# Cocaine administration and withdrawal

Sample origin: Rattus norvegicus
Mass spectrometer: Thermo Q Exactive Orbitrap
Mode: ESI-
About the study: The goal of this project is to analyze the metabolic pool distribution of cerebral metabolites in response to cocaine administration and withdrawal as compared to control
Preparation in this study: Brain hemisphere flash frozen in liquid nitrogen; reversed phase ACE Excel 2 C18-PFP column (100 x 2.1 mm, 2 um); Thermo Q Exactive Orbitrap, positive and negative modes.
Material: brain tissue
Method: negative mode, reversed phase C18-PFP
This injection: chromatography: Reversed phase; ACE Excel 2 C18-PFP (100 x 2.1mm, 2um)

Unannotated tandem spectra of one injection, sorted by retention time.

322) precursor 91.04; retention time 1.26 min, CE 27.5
m/z:
58.97,70.87,88.92,90.92
norm. int.:
6.0,7.7,3.0,100.0

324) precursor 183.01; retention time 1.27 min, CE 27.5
m/z:
139.05,164.99
norm. int.:
3.3,100.0

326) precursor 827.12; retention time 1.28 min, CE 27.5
m/z:
383.13,485.17,503.03,545.18,587.05,665.15,707.33,749.05,766.89,809.22
norm. int.:
17.3,30.8,67.7,19.7,21.3,100.0,17.8,66.3,20.6,19.7

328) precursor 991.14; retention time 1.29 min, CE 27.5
m/z:
485.22,486.21,606.11,664.94,666.02,750.20,827.18,828.08,912.09,929.86
norm. int.:
56.9,50.0,13.4,30.1,53.9,20.8,35.7,100.0,34.5,15.8

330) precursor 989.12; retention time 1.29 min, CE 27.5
m/z:
383.22,485.15,605.01,664.99,707.26,749.04,827.00,869.20,911.02,929.17
norm. int.:
8.6,66.9,22.5,74.2,11.8,26.1,100.0,7.5,27.3,8.5

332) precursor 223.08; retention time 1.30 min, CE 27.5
m/z:
205.08,206.00
norm. int.:
28.2,100.0

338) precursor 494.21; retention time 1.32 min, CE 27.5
m/z:
160.99,287.98,320.78,413.34,434.23,454.96,455.67,464.03,472.74,485.16
norm. int.:
89.6,6.7,7.6,22.9,28.4,56.0,7.0,100.0,15.0,78.7

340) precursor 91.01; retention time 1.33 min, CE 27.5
m/z:
59.02,70.96,89.01,90.89
norm. int.:
6.5,9.8,5.0,100.0

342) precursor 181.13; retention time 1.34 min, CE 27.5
m/z:
134.99,163.00,164.00,180.99
norm. int.:
7.7,100.0,7.4,8.1

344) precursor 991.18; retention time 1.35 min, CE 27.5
m/z:
503.04,604.94,605.92,664.95,666.04,749.25,750.07,827.17,828.06,912.16
norm. int.:
17.5,20.3,17.6,65.5,83.1,18.9,25.4,47.5,100.0,47.0

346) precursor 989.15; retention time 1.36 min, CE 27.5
m/z:
485.37,503.05,545.34,604.89,665.13,707.27,749.16,827.16,911.03,971.16
norm. int.:
9.9,17.1,17.3,20.8,77.5,10.5,17.1,100.0,28.9,10.6

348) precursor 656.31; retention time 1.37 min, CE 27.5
m/z:
494.30,545.18,575.21,576.70,577.46,596.22,611.15,617.20,625.97,626.69
norm. int.:
5.6,7.0,95.5,7.6,5.4,68.7,4.0,78.2,100.0,5.6
